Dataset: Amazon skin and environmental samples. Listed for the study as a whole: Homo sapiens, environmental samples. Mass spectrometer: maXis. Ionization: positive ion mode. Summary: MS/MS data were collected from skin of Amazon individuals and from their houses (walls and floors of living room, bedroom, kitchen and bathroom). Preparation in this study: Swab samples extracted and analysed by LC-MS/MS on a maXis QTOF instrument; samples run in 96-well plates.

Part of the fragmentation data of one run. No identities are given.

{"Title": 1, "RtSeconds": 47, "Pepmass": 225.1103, "mz": [98.101, 127.066, 131.053, 141.960, 159.969, 193.083, 194.064, 196.054, 202.074, 225.107], "intensity": [32, 36, 31, 41, 29, 31, 30, 34, 35, 100]}

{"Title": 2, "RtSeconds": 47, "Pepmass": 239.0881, "mz": [86.105, 133.092, 166.038, 170.998, 174.071, 180.050, 192.083, 198.151, 221.153, 239.089], "intensity": [26, 33, 31, 26, 31, 28, 27, 34, 31, 100]}

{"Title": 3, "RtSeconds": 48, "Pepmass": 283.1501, "mz": [152.058, 167.072, 169.044, 208.092, 215.974, 259.111, 260.123, 265.142, 281.172, 283.150], "intensity": [40, 23, 24, 25, 25, 24, 22, 25, 25, 100]}

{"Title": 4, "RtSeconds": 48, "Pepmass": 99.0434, "mz": [98.985, 99.007, 99.043, 99.079], "intensity": [16, 17, 100, 16]}

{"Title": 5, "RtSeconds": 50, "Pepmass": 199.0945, "mz": [95.051, 116.106, 121.107, 136.084, 155.106, 178.065, 181.084, 183.100, 187.071, 199.092], "intensity": [18, 22, 20, 21, 19, 19, 27, 19, 20, 100]}

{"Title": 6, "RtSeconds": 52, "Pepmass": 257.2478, "mz": [111.079, 129.075, 138.128, 139.038, 157.101, 187.139, 197.047, 202.071, 230.039, 238.067], "intensity": [100, 71, 72, 96, 69, 67, 67, 74, 64, 63]}

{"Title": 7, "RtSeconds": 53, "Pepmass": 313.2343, "mz": [127.111, 130.067, 145.107, 149.027, 181.089, 183.099, 212.106, 311.160, 311.265, 313.234], "intensity": [12, 15, 15, 12, 21, 35, 12, 14, 13, 100]}

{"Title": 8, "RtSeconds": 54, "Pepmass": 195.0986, "mz": [93.068, 126.950, 151.114, 155.066, 168.060, 170.974, 177.074, 177.114, 178.087, 195.097], "intensity": [28, 26, 38, 24, 23, 24, 28, 29, 24, 100]}

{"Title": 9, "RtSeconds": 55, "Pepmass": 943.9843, "mz": [175.046, 176.102, 340.166, 385.948, 386.014, 515.455, 515.834, 544.148, 921.181, 943.992], "intensity": [22, 25, 26, 20, 20, 23, 23, 25, 21, 100]}

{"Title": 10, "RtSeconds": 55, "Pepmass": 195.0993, "mz": [94.069, 109.028, 119.088, 132.051, 146.059, 156.051, 159.103, 172.998, 176.155, 195.098], "intensity": [48, 34, 38, 44, 38, 35, 44, 34, 36, 100]}

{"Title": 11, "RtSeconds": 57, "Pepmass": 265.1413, "mz": [82.063, 99.082, 117.092, 125.062, 149.024, 159.053, 223.060, 235.785, 249.152, 265.145], "intensity": [37, 34, 45, 36, 36, 35, 40, 50, 54, 100]}

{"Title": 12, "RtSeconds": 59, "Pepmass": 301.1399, "mz": [82.065, 103.041, 137.058, 138.041, 151.009, 183.102, 187.074, 284.180, 292.148, 301.139], "intensity": [23, 29, 31, 24, 23, 38, 23, 23, 24, 100]}

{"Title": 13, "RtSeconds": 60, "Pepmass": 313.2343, "mz": [91.053, 116.072, 149.061, 169.093, 183.099, 205.103, 208.991, 221.165, 273.044, 313.234], "intensity": [16, 13, 14, 15, 39, 14, 13, 21, 13, 100]}

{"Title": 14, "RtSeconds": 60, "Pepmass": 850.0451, "mz": [175.991, 254.949, 331.152, 339.957, 543.953, 682.688, 779.055, 807.998, 809.017, 850.047], "intensity": [19, 16, 16, 17, 19, 19, 16, 100, 46, 21]}

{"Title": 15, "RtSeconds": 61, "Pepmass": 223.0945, "mz": [111.083, 126.986, 149.061, 149.095, 150.068, 175.085, 182.977, 187.122, 206.135, 223.092], "intensity": [30, 29, 29, 50, 31, 40, 36, 38, 34, 100]}

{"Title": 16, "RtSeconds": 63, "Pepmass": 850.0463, "mz": [227.924, 368.993, 394.150, 473.144, 543.965, 640.100, 675.996, 807.999, 808.999, 850.050], "intensity": [14, 15, 16, 14, 20, 14, 23, 100, 18, 80]}

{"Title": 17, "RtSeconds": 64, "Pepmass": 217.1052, "mz": [99.045, 99.082, 152.081, 172.091, 173.016, 174.087, 193.109, 197.102, 208.103, 217.106], "intensity": [33, 27, 23, 29, 21, 22, 21, 27, 23, 100]}

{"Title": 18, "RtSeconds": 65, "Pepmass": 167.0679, "mz": [98.956, 107.088, 118.047, 121.975, 125.983, 126.040, 132.962, 138.100, 154.053, 167.068], "intensity": [30, 32, 29, 29, 29, 29, 40, 29, 29, 100]}

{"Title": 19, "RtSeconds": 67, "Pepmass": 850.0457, "mz": [175.991, 183.955, 284.153, 299.934, 461.023, 629.002, 675.984, 808.002, 809.006, 850.041], "intensity": [20, 20, 18, 19, 20, 19, 31, 100, 42, 47]}

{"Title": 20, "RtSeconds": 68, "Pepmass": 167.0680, "mz": [97.103, 107.090, 109.064, 110.106, 125.060, 125.989, 135.961, 144.005, 148.040, 167.069], "intensity": [25, 24, 22, 23, 24, 26, 23, 35, 28, 100]}

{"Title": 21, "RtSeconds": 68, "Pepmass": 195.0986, "mz": [125.038, 128.016, 146.020, 149.065, 153.068, 163.044, 172.991, 173.084, 177.056, 185.078], "intensity": [86, 87, 89, 92, 96, 99, 90, 100, 96, 99]}

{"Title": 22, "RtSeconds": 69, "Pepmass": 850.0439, "mz": [271.015, 336.039, 340.917, 519.086, 573.756, 675.969, 807.926, 807.997, 809.001, 850.045], "intensity": [25, 22, 25, 22, 21, 26, 27, 100, 29, 76]}

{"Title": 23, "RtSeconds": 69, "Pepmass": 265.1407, "mz": [121.031, 141.052, 170.037, 178.931, 191.106, 203.027, 205.097, 217.150, 228.116, 265.140], "intensity": [23, 25, 25, 25, 25, 26, 24, 25, 23, 100]}

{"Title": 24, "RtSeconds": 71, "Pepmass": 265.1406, "mz": [106.050, 114.036, 133.100, 147.091, 148.031, 159.080, 185.143, 246.188, 249.138, 265.142], "intensity": [35, 35, 41, 37, 41, 43, 44, 42, 62, 100]}

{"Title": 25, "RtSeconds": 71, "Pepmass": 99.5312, "mz": [79.874, 88.024], "intensity": [37, 100]}

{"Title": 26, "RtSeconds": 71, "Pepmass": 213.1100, "mz": [110.064, 114.068, 141.052, 149.096, 153.094, 167.078, 172.089, 184.052, 195.037, 213.112], "intensity": [25, 26, 24, 26, 38, 25, 31, 27, 24, 100]}

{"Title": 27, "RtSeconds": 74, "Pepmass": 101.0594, "mz": [79.020, 82.013, 82.869, 83.082, 88.024, 97.027, 101.059], "intensity": [49, 24, 26, 25, 33, 33, 100]}

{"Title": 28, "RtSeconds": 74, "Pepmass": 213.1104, "mz": [79.020, 123.082, 125.091, 150.133, 155.069, 162.010, 177.094, 192.058, 205.078, 213.111], "intensity": [62, 67, 64, 65, 66, 74, 67, 65, 62, 100]}

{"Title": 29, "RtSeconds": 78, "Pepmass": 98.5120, "mz": [81.072], "intensity": [100]}

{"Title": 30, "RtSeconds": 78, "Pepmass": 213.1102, "mz": [96.006, 99.045, 107.082, 116.070, 124.041, 125.987, 139.055, 140.048, 171.104, 195.137], "intensity": [73, 78, 75, 78, 100, 75, 82, 80, 93, 85]}

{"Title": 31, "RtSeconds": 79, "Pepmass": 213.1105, "mz": [113.034, 125.062, 136.089, 151.985, 153.097, 159.111, 183.087, 195.120, 197.115, 213.110], "intensity": [60, 64, 80, 65, 60, 68, 58, 68, 100, 93]}

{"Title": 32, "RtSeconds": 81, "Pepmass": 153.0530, "mz": [93.035, 93.068, 104.026, 107.049, 107.082, 110.013, 125.057, 133.033, 144.009, 153.054], "intensity": [23, 15, 19, 18, 14, 19, 17, 16, 14, 100]}

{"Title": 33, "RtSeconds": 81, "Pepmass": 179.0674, "mz": [95.011, 137.061, 142.072, 142.092, 143.110, 158.059, 161.066, 171.063, 171.083, 179.068], "intensity": [50, 55, 58, 68, 55, 53, 50, 54, 53, 100]}

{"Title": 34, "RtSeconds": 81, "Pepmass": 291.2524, "mz": [123.045, 125.100, 133.087, 133.934, 139.037, 151.095, 181.022, 229.208, 230.084, 274.864], "intensity": [62, 56, 58, 70, 62, 52, 57, 52, 100, 73]}

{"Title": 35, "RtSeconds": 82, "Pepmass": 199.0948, "mz": [89.063, 91.057, 99.051, 141.091, 155.081, 166.043, 171.065, 181.085, 187.098, 199.096], "intensity": [27, 35, 35, 28, 28, 32, 30, 44, 27, 100]}

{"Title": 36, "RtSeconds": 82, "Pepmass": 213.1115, "mz": [85.027, 125.986, 127.111, 141.051, 174.098, 179.075, 181.067, 193.065, 195.103, 213.108], "intensity": [39, 37, 37, 41, 40, 42, 38, 40, 40, 100]}

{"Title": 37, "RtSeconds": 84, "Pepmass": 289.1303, "mz": [151.093, 153.093, 162.078, 171.120, 192.089, 212.069, 213.073, 230.084, 231.086, 289.130], "intensity": [22, 18, 16, 18, 18, 24, 26, 42, 26, 100]}

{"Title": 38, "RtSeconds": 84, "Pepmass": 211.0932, "mz": [99.041, 124.088, 129.055, 137.097, 140.048, 151.080, 153.095, 169.038, 194.053, 211.095], "intensity": [21, 21, 22, 23, 21, 26, 28, 37, 20, 100]}

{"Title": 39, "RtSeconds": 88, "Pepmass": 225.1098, "mz": [93.069, 107.086, 109.101, 127.073, 166.056, 167.080, 175.080, 191.103, 207.136, 225.108], "intensity": [19, 29, 21, 24, 20, 26, 21, 25, 28, 100]}

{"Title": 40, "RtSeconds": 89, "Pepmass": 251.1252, "mz": [83.084, 98.975, 131.087, 138.095, 191.084, 205.115, 217.045, 243.110, 246.148, 251.126], "intensity": [26, 24, 22, 23, 23, 22, 26, 28, 22, 100]}

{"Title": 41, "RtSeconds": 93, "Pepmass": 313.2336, "mz": [100.088, 173.016, 179.064, 181.086, 182.051, 183.099, 185.081, 219.115, 227.104, 313.236], "intensity": [11, 12, 11, 13, 11, 34, 9, 11, 10, 100]}

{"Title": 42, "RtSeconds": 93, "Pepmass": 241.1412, "mz": [116.031, 123.083, 172.102, 177.048, 183.100, 201.077, 223.047, 225.148, 233.109, 241.139], "intensity": [53, 40, 51, 40, 100, 45, 57, 66, 43, 87]}

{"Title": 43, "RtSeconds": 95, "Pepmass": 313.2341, "mz": [91.042, 115.076, 124.086, 153.048, 183.100, 244.065, 249.996, 266.184, 268.035, 313.237], "intensity": [20, 18, 20, 17, 65, 17, 17, 23, 22, 100]}

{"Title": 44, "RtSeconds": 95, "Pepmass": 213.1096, "mz": [88.045, 93.073, 154.992, 167.069, 191.079, 193.082, 195.102, 197.116, 198.142, 213.106], "intensity": [47, 51, 45, 45, 46, 43, 100, 67, 57, 45]}

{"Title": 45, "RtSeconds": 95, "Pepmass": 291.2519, "mz": [107.069, 123.042, 139.040, 151.098, 173.136, 231.107, 239.133, 249.163, 267.007, 269.136], "intensity": [90, 75, 93, 100, 77, 84, 89, 86, 93, 80]}

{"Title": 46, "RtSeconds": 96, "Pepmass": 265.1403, "mz": [87.044, 136.079, 158.059, 160.085, 199.103, 203.075, 223.044, 245.175, 249.151, 265.139], "intensity": [21, 22, 20, 20, 19, 23, 20, 19, 29, 100]}

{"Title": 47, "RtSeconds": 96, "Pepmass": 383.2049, "mz": [125.099, 180.074, 183.100, 199.090, 208.075, 209.074, 223.096, 225.073, 225.111, 240.084], "intensity": [18, 15, 100, 15, 15, 28, 39, 20, 56, 19]}

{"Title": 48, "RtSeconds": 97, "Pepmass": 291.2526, "mz": [89.059, 139.040, 177.093, 181.070, 187.145, 205.043, 205.080, 230.141, 251.043, 291.253], "intensity": [47, 67, 46, 49, 47, 45, 50, 47, 66, 100]}

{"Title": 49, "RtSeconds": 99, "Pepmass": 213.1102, "mz": [130.092, 134.030, 135.045, 154.041, 155.079, 162.015, 167.065, 173.068, 195.098, 213.114], "intensity": [30, 27, 27, 27, 28, 26, 45, 31, 26, 100]}

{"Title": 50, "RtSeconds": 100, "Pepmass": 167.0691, "mz": [105.071, 106.017, 109.064, 116.965, 124.046, 139.985, 144.036, 149.024, 149.062, 167.068], "intensity": [40, 32, 53, 35, 39, 44, 34, 38, 43, 100]}

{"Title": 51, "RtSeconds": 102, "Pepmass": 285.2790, "mz": [125.095, 141.090, 145.123, 167.111, 170.123, 190.030, 205.097, 239.063, 245.073, 249.146], "intensity": [57, 100, 51, 60, 53, 57, 59, 54, 54, 54]}

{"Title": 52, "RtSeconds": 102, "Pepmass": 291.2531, "mz": [89.058, 133.086, 135.082, 139.034, 151.105, 152.098, 163.036, 184.103, 207.067, 241.930], "intensity": [45, 74, 44, 100, 64, 42, 43, 49, 42, 95]}

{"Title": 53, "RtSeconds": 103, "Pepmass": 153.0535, "mz": [95.049, 111.054, 112.051, 125.059, 131.034, 134.051, 135.106, 137.100, 142.055, 153.056], "intensity": [45, 24, 33, 22, 33, 28, 28, 23, 23, 100]}

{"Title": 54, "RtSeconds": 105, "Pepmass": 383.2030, "mz": [183.100, 221.123, 223.094, 224.098, 225.110, 226.108, 227.093, 252.071, 267.027, 331.212], "intensity": [79, 25, 92, 62, 100, 24, 24, 38, 27, 27]}

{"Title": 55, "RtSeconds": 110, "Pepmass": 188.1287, "mz": [79.059, 95.086, 115.111, 123.082, 142.124, 143.130, 151.076, 169.120, 171.100, 188.126], "intensity": [81, 65, 73, 85, 95, 85, 97, 76, 98, 100]}

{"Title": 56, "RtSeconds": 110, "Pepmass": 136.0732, "mz": [89.059, 97.031, 98.987, 109.074, 117.038, 136.076], "intensity": [36, 39, 39, 43, 36, 100]}

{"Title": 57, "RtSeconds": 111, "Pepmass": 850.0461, "mz": [361.920, 562.116, 563.962, 597.327, 624.548, 651.167, 675.987, 807.997, 809.002, 850.056], "intensity": [18, 19, 19, 18, 19, 24, 27, 100, 27, 64]}

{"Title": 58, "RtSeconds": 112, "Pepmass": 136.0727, "mz": [93.071, 107.109, 136.072], "intensity": [38, 21, 100]}

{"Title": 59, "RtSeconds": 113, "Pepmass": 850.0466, "mz": [322.930, 337.086, 451.958, 561.951, 589.096, 675.972, 694.002, 807.998, 808.999, 850.044], "intensity": [15, 14, 15, 15, 14, 17, 17, 100, 19, 41]}

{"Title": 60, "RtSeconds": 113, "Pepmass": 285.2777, "mz": [146.047, 147.120, 152.015, 178.057, 213.074, 219.062, 225.112, 264.205, 268.198, 285.275], "intensity": [36, 33, 30, 28, 28, 30, 29, 31, 29, 100]}

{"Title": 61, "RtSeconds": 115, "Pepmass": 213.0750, "mz": [93.071, 107.051, 109.045, 125.058, 135.044, 135.084, 147.009, 149.041, 151.037, 180.076], "intensity": [64, 57, 64, 100, 65, 63, 62, 56, 55, 64]}

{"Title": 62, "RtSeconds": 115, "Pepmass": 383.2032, "mz": [181.080, 183.100, 184.104, 223.095, 224.095, 225.109, 321.071, 350.146, 367.092, 381.171], "intensity": [24, 62, 28, 96, 28, 100, 22, 25, 42, 29]}

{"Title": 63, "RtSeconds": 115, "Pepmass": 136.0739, "mz": [95.015, 109.100, 117.090, 119.053, 124.048, 126.044, 136.077], "intensity": [87, 100, 78, 54, 30, 82, 55]}

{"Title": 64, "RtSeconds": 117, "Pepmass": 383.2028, "mz": [143.109, 171.104, 183.099, 198.089, 221.076, 223.093, 224.087, 225.108, 245.051, 271.172], "intensity": [19, 18, 41, 17, 24, 100, 21, 70, 19, 21]}

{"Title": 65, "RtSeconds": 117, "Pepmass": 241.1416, "mz": [99.084, 127.078, 135.079, 137.062, 155.067, 181.088, 183.097, 195.147, 218.139, 223.132], "intensity": [56, 52, 53, 50, 47, 100, 67, 51, 48, 50]}

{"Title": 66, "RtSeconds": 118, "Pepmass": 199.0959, "mz": [91.054, 96.087, 152.081, 158.002, 164.066, 171.087, 178.121, 181.085, 189.094, 199.093], "intensity": [44, 39, 47, 41, 65, 45, 40, 66, 40, 100]}

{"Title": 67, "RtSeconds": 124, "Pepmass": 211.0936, "mz": [109.064, 126.961, 131.087, 151.129, 167.071, 171.092, 179.064, 180.092, 193.054, 211.097], "intensity": [84, 54, 59, 62, 83, 52, 51, 52, 54, 100]}

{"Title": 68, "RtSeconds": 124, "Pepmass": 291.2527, "mz": [109.065, 121.073, 123.045, 125.095, 151.098, 165.062, 181.058, 224.096, 249.163, 291.257], "intensity": [44, 36, 40, 39, 100, 41, 47, 37, 37, 38]}

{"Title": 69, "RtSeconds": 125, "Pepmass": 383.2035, "mz": [180.998, 181.089, 183.100, 184.073, 209.076, 223.095, 225.110, 227.070, 227.123, 243.100], "intensity": [18, 26, 63, 21, 25, 100, 77, 16, 17, 17]}

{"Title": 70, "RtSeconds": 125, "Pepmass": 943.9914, "mz": [383.102, 420.018, 442.488, 465.045, 470.885, 498.495, 591.985, 730.437, 893.945, 943.991], "intensity": [52, 45, 53, 46, 45, 52, 51, 45, 50, 100]}

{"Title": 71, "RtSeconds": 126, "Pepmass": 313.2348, "mz": [98.032, 153.095, 186.094, 211.075, 232.182, 243.051, 266.184, 271.093, 276.108, 313.235], "intensity": [13, 14, 13, 13, 13, 12, 22, 12, 13, 100]}

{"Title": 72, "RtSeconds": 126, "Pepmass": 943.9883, "mz": [251.100, 306.918, 441.071, 454.007, 603.607, 655.095, 687.174, 794.082, 905.956, 943.987], "intensity": [42, 41, 34, 34, 35, 34, 34, 32, 32, 100]}

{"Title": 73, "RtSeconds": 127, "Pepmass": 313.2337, "mz": [107.088, 111.083, 125.060, 183.098, 191.002, 200.069, 237.094, 297.315, 311.139, 313.235], "intensity": [32, 23, 20, 49, 19, 19, 34, 21, 25, 100]}

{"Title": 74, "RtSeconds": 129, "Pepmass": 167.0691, "mz": [101.065, 109.031, 124.050, 125.060, 126.995, 127.049, 128.027, 136.049, 151.100, 167.069], "intensity": [37, 32, 37, 34, 38, 36, 31, 36, 33, 100]}

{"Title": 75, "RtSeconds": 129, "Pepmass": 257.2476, "mz": [101.055, 125.097, 133.102, 167.103, 171.088, 178.063, 180.087, 211.215, 217.042, 257.244], "intensity": [65, 55, 55, 68, 54, 68, 86, 58, 59, 100]}

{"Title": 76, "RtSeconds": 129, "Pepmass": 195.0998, "mz": [123.040, 125.078, 135.082, 137.061, 144.040, 154.046, 160.082, 161.062, 165.056, 177.109], "intensity": [65, 71, 74, 73, 82, 79, 76, 100, 74, 58]}

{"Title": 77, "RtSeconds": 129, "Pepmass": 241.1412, "mz": [99.046, 120.092, 143.073, 177.122, 183.101, 183.130, 201.017, 219.091, 225.149, 241.138], "intensity": [47, 47, 52, 77, 100, 51, 53, 52, 82, 72]}

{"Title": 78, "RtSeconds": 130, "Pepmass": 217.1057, "mz": [111.083, 119.084, 123.046, 135.079, 141.109, 152.120, 157.083, 183.100, 199.095, 217.108], "intensity": [24, 47, 36, 24, 27, 25, 29, 38, 30, 100]}

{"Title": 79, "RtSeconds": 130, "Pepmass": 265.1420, "mz": [83.086, 147.036, 147.118, 155.106, 177.021, 180.087, 221.123, 237.145, 249.116, 265.139], "intensity": [50, 47, 47, 62, 45, 50, 48, 46, 58, 100]}

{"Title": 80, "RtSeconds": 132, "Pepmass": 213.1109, "mz": [99.045, 107.051, 121.103, 127.001, 127.111, 130.083, 179.112, 193.992, 195.102, 213.108], "intensity": [61, 77, 78, 72, 65, 68, 65, 65, 100, 100]}

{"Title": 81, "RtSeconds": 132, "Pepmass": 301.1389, "mz": [83.088, 125.095, 129.060, 137.061, 169.090, 172.063, 183.102, 213.092, 224.098, 224.152], "intensity": [27, 38, 26, 100, 31, 27, 42, 53, 27, 28]}

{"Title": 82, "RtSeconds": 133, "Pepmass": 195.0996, "mz": [95.088, 124.084, 125.051, 139.985, 148.045, 167.980, 176.931, 177.080, 177.132, 183.028], "intensity": [71, 100, 71, 78, 100, 73, 85, 79, 75, 78]}

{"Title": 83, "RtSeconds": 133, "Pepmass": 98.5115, "mz": [97.989, 98.065, 98.223], "intensity": [57, 100, 25]}

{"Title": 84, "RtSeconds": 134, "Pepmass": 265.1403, "mz": [93.069, 99.045, 105.075, 203.143, 205.097, 209.117, 239.100, 241.012, 246.054, 265.144], "intensity": [29, 28, 35, 27, 27, 37, 34, 29, 32, 100]}

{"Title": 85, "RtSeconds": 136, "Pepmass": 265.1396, "mz": [97.066, 109.068, 128.025, 136.075, 147.118, 185.065, 205.097, 249.032, 249.144, 265.137], "intensity": [33, 33, 40, 34, 44, 34, 36, 37, 65, 100]}

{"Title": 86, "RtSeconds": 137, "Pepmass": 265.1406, "mz": [100.086, 107.076, 131.089, 152.056, 167.040, 181.054, 192.067, 223.040, 225.117, 255.019], "intensity": [100, 87, 83, 76, 74, 73, 74, 75, 87, 82]}

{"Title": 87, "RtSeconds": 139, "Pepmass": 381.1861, "mz": [181.084, 183.102, 184.103, 187.082, 189.089, 221.079, 223.093, 225.108, 226.109, 297.086], "intensity": [73, 25, 18, 19, 20, 35, 100, 63, 20, 22]}

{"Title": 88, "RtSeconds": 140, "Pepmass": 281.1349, "mz": [109.107, 149.023, 165.053, 177.159, 197.036, 201.052, 259.081, 263.235, 276.088, 281.135], "intensity": [25, 41, 27, 26, 28, 25, 29, 30, 29, 100]}

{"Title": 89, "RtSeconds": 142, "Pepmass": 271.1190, "mz": [83.086, 111.118, 114.091, 172.057, 173.128, 180.063, 187.120, 208.094, 235.071, 271.119], "intensity": [60, 38, 37, 35, 39, 40, 37, 36, 40, 100]}

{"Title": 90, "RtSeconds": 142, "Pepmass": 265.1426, "mz": [95.084, 109.066, 127.051, 191.021, 193.087, 194.083, 207.047, 208.086, 249.117, 265.140], "intensity": [34, 31, 19, 23, 21, 21, 22, 23, 22, 100]}

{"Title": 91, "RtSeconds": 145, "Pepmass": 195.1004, "mz": [99.080, 111.962, 123.058, 136.082, 153.952, 159.033, 172.063, 176.018, 179.088, 195.102], "intensity": [26, 26, 27, 27, 29, 27, 31, 27, 28, 100]}

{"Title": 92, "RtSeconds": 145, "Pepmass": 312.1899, "mz": [109.064, 151.034, 165.071, 175.146, 181.079, 230.120, 235.044, 266.186, 302.144, 312.193], "intensity": [19, 18, 18, 20, 23, 18, 18, 29, 18, 100]}

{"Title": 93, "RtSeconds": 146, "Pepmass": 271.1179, "mz": [100.088, 129.071, 139.052, 141.055, 207.130, 217.125, 228.114, 236.103, 241.087, 271.117], "intensity": [13, 15, 14, 13, 14, 14, 18, 17, 14, 100]}

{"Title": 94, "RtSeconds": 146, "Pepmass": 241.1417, "mz": [83.048, 109.062, 133.035, 155.070, 179.104, 195.137, 207.138, 222.153, 223.095, 241.140], "intensity": [70, 73, 53, 63, 61, 73, 55, 65, 84, 100]}

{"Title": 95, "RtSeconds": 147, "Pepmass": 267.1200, "mz": [97.064, 111.120, 163.112, 177.061, 186.039, 194.072, 209.119, 221.026, 249.115, 267.121], "intensity": [39, 33, 55, 27, 30, 43, 38, 28, 29, 100]}

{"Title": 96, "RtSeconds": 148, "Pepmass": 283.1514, "mz": [89.060, 99.043, 177.126, 231.138, 247.134, 256.102, 265.146, 267.120, 281.135, 283.151], "intensity": [14, 16, 13, 17, 16, 13, 21, 13, 13, 100]}

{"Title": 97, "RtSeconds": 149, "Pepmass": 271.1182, "mz": [99.045, 125.055, 137.062, 214.082, 228.117, 252.081, 253.104, 253.131, 254.099, 271.118], "intensity": [9, 13, 13, 16, 14, 9, 12, 13, 10, 100]}

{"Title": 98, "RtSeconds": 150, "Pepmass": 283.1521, "mz": [99.045, 101.063, 150.130, 177.043, 211.137, 223.094, 242.085, 265.140, 281.154, 283.153], "intensity": [13, 13, 11, 13, 12, 17, 12, 35, 16, 100]}

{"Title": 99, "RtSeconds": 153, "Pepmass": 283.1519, "mz": [205.119, 211.094, 222.082, 223.090, 250.128, 265.107, 265.148, 266.173, 281.142, 283.151], "intensity": [21, 27, 36, 27, 24, 22, 51, 25, 21, 100]}

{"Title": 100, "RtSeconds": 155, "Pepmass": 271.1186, "mz": [97.072, 127.080, 170.081, 212.066, 228.115, 229.101, 235.141, 237.109, 269.136, 271.118], "intensity": [9, 8, 8, 8, 13, 9, 9, 10, 9, 100]}

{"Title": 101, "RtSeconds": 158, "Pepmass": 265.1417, "mz": [81.074, 117.094, 139.076, 140.116, 150.065, 200.086, 205.083, 247.131, 249.071, 265.142], "intensity": [24, 22, 21, 22, 21, 40, 28, 34, 23, 100]}

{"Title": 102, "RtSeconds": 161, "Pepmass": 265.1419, "mz": [91.051, 111.045, 114.067, 135.045, 151.102, 171.120, 223.099, 225.028, 249.120, 265.141], "intensity": [18, 17, 21, 21, 21, 18, 34, 21, 24, 100]}

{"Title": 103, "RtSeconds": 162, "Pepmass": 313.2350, "mz": [92.059, 95.059, 139.076, 199.117, 247.246, 266.185, 270.027, 294.166, 296.184, 313.236], "intensity": [22, 26, 19, 19, 24, 41, 20, 21, 27, 100]}

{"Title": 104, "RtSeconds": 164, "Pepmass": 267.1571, "mz": [83.084, 123.078, 136.084, 215.154, 221.165, 222.088, 231.139, 249.146, 249.229, 267.156], "intensity": [14, 21, 14, 15, 13, 14, 14, 27, 15, 100]}

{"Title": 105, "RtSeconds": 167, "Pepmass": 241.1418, "mz": [98.066, 99.045, 111.045, 125.093, 143.104, 153.089, 165.089, 183.102, 223.125, 241.141], "intensity": [32, 44, 42, 67, 44, 36, 36, 46, 67, 100]}

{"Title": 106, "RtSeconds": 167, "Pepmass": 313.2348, "mz": [125.095, 153.057, 175.117, 214.065, 220.122, 228.103, 268.217, 303.673, 311.153, 313.236], "intensity": [27, 24, 20, 20, 19, 21, 19, 23, 32, 100]}

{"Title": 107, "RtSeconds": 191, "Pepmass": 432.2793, "mz": [89.059, 137.053, 160.133, 177.112, 215.134, 256.154, 415.252, 416.217, 430.237, 432.286], "intensity": [36, 34, 44, 40, 35, 37, 79, 48, 79, 100]}

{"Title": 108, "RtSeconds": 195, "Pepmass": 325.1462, "mz": [175.040, 175.075, 201.092, 241.085, 275.107, 291.199, 297.146, 307.131, 307.196, 325.144], "intensity": [22, 11, 17, 25, 12, 13, 21, 55, 10, 100]}

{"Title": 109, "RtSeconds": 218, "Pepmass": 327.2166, "mz": [95.051, 99.044, 109.064, 133.099, 143.106, 285.278, 291.157, 291.193, 309.204, 325.201], "intensity": [60, 99, 69, 60, 90, 55, 60, 71, 100, 87]}

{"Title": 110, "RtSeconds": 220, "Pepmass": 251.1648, "mz": [93.070, 135.080, 169.086, 169.121, 175.112, 207.138, 215.129, 233.155, 234.187, 251.167], "intensity": [22, 20, 17, 32, 17, 21, 18, 21, 19, 100]}

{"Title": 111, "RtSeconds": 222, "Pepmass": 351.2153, "mz": [99.045, 121.068, 123.079, 237.109, 262.190, 333.199, 335.187, 335.219, 349.200, 351.214], "intensity": [30, 17, 21, 24, 16, 25, 24, 22, 27, 100]}

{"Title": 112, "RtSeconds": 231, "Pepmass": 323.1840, "mz": [109.064, 123.081, 125.096, 151.108, 167.107, 289.179, 305.177, 307.193, 321.168, 323.183], "intensity": [29, 18, 23, 18, 18, 17, 33, 22, 16, 100]}

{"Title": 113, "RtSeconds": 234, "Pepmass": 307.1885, "mz": [107.048, 123.079, 131.049, 145.098, 273.187, 289.183, 291.156, 291.196, 305.135, 307.184], "intensity": [32, 27, 34, 28, 25, 28, 35, 31, 38, 100]}

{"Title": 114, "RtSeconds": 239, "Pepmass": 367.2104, "mz": [99.044, 109.064, 159.113, 183.102, 211.129, 309.168, 331.191, 349.196, 365.194, 367.209], "intensity": [39, 13, 13, 19, 14, 13, 15, 29, 58, 100]}

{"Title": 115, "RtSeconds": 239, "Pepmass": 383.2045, "mz": [99.045, 104.107, 123.040, 147.120, 265.147, 365.197, 365.241, 381.191, 381.220, 383.204], "intensity": [58, 44, 75, 44, 49, 62, 41, 100, 81, 97]}

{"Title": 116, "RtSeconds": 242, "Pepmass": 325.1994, "mz": [99.044, 107.086, 121.102, 155.105, 209.151, 289.178, 291.162, 291.196, 307.191, 325.195], "intensity": [69, 71, 60, 76, 72, 100, 67, 71, 66, 81]}

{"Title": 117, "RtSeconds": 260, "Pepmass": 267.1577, "mz": [109.101, 127.077, 141.092, 151.113, 165.089, 191.106, 231.139, 249.148, 251.132, 267.156], "intensity": [13, 12, 12, 19, 15, 12, 15, 14, 11, 100]}

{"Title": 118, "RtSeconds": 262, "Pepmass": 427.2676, "mz": [123.081, 149.096, 151.078, 155.105, 167.107, 209.116, 225.109, 407.231, 425.248, 427.269], "intensity": [75, 100, 77, 71, 66, 99, 66, 62, 81, 84]}
